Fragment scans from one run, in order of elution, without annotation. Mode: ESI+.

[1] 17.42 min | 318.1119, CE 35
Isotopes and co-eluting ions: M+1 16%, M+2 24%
# >30%
248.0438	290.0908	294.9370	295.0959	313.1067
# 5-30%
230.0336	254.0329	268.9463	270.0646	272.0439	272.0804	288.0757	292.9238	318.1126

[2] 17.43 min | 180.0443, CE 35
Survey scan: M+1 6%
# >30%
56.9656	116.0022	134.0126	174.9847
# 5-30%
97.9918	134.9990	152.0231	153.0093	156.9869	157.0287
# <5%
139.0178	156.9807	156.9942	176.0255

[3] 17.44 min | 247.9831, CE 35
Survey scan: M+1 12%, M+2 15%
# >30%
154.9983	178.0143	206.9342	224.9444
# 5-30%
128.9532	136.9880	173.0089	180.9772	196.0244	198.9714	198.9885	203.9934	219.2736	242.9554

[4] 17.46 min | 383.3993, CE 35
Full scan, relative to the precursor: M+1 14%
# >30%
217.1834	290.9278
# 5-30%
174.9331	193.1342	267.9586	273.8874	282.9352	334.8887	374.2921

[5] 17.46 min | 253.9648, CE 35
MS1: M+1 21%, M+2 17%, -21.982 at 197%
# >30%
212.9384	230.9492
# 5-30%
215.7610	215.7738	248.9516	253.9650
# <5%
66.9751	95.0075	135.9809	232.9216

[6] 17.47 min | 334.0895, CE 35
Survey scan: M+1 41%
# >30%
288.0577	306.0682	310.9149
# 5-30%
284.9245	286.0426	288.9320	292.9048	304.0529	311.0736	329.0850
# <5%
270.0484	270.9210	282.7363	308.8988

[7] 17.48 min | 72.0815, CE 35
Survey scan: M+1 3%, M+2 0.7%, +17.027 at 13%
# >30%
72.0815
# 5-30%
55.0550	57.0581
# <5%
56.0503

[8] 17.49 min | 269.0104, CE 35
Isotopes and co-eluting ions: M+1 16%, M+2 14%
# >30%
128.9536
# 5-30%
74.0675	75.0157	92.9822	134.9991	153.0092	158.0145	176.0255	198.9619	202.9212	226.9760

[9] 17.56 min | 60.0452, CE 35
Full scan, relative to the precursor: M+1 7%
# >30%
60.0452
# 5-30%
60.0645

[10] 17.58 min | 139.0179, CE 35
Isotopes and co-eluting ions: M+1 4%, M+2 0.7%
# >30%
56.9656
# 5-30%
54.0204	56.0485	84.0659	97.9918	116.0021	134.0126

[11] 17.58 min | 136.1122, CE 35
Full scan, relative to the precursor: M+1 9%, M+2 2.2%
# >30%
136.1122
# <5%
121.0889

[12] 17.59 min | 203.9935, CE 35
# >30%
154.9982	173.0089	178.0143
# 5-30%
136.9500	136.9877	162.9292	180.9398	180.9917	196.0249	198.9924
# <5%
160.0036	180.9093	198.9193	201.0303

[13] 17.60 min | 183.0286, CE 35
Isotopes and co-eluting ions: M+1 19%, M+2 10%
# >30%
136.9966	155.0069	178.0230
# 5-30%
110.0717	135.9919	153.0096	160.0123
# <5%
95.0859	117.9815	118.9862	136.0001	154.0103	156.9872	166.1343

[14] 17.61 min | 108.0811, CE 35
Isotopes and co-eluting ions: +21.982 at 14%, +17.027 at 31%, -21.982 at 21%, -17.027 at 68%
# >30%
108.0812
# <5%
58.9959

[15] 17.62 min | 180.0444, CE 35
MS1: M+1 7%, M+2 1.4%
# >30%
56.9656	116.0023	134.0126	174.9847
# 5-30%
97.9918	134.9990	152.0232	153.0094	156.9871	157.0287	174.9913	174.9981
# <5%
156.9812	176.0252

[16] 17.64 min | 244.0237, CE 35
# >30%
118.0353	179.9814	197.9921
# 5-30%
98.0633	100.0249	115.1150	121.1479	166.1526	202.9971	215.9562	215.9872	221.0078	226.1798	233.9674

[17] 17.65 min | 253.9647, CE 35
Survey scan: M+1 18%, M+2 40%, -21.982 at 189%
# >30%
212.9385	230.9492
# 5-30%
248.9473	253.9647
# <5%
70.9286	78.0605	129.1620	139.0165	207.0504	207.8170

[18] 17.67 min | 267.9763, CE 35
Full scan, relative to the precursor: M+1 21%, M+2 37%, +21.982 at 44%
# >30%
56.0715	167.8995	184.1398	192.9280

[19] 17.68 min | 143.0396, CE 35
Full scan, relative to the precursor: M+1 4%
# >30%
120.0239
# 5-30%
97.0082	138.0343	143.0398
# <5%
60.9585	72.0815	77.9888	77.9984	95.0495	100.1125	108.0420	114.1156	137.9984

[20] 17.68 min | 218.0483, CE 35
# >30%
176.9235	194.9347	212.9886
# 5-30%
66.0815	126.9370	128.9164	169.0940	170.2076	212.9326	212.9770

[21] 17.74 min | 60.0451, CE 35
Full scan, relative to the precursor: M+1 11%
# >30%
60.0452
# 5-30%
60.0645

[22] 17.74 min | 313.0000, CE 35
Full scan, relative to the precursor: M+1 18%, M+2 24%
# >30%
91.0548	149.0236	215.0900	286.9057	304.9165
# 5-30%
118.0680	128.9535	139.9259	158.0149	176.0256	193.1335	247.2836	286.9230	289.9409

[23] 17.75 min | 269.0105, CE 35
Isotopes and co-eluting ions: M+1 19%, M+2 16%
# >30%
128.9537	176.0254
# 5-30%
63.9735	134.9989	144.9273	153.0096	158.0152	158.0685	192.7918	199.0421	228.9164	246.9255

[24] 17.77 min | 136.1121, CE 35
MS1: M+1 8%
# >30%
136.1121
# <5%
121.0889

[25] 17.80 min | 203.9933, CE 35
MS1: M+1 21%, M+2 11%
# >30%
154.9981	178.0141
# 5-30%
136.9500	136.9878	160.0042	162.9290	173.0088	180.9399
# <5%
101.0256	180.9917	196.0249	198.9201	198.9886	201.0300

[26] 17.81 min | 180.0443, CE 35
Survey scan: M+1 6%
# >30%
56.9656	116.0022	134.0126	156.9871	174.9847
# 5-30%
97.9919	134.9992	152.0231	153.0096	157.0286	174.9917
# <5%
139.0182	158.0154	176.0263

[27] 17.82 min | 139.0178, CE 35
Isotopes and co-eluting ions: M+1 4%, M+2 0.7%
# >30%
56.9656
# 5-30%
56.9671	63.9328	97.9919	116.0022	118.8812	134.0124

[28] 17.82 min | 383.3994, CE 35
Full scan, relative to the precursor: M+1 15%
# >30%
56.9377	66.0831	193.1340	196.9452	220.2408	226.2733	245.2217	264.9247	282.9352	290.9290	306.1892	316.8770
# 5-30%
99.8543

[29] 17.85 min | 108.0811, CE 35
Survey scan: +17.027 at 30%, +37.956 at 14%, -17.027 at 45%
# >30%
108.0812
# <5%
81.0454

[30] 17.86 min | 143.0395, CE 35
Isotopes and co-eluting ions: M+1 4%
# >30%
120.0238
# 5-30%
97.0081	138.0341	143.0397
# <5%
60.9585	74.9770	78.9976	95.0496	100.1127	102.0136	107.0600	114.1156	137.9981

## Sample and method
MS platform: Q Exactive
Preparation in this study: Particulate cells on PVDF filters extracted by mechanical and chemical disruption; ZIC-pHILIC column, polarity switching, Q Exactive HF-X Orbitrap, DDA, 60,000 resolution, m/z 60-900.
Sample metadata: method: HILIC positive mode DDA; run type: pooled QC; chromatography: HILIC; SeQuant ZIC- pHILIC (150 x 2.1mm,5um); material: Marine particulate matter
Title: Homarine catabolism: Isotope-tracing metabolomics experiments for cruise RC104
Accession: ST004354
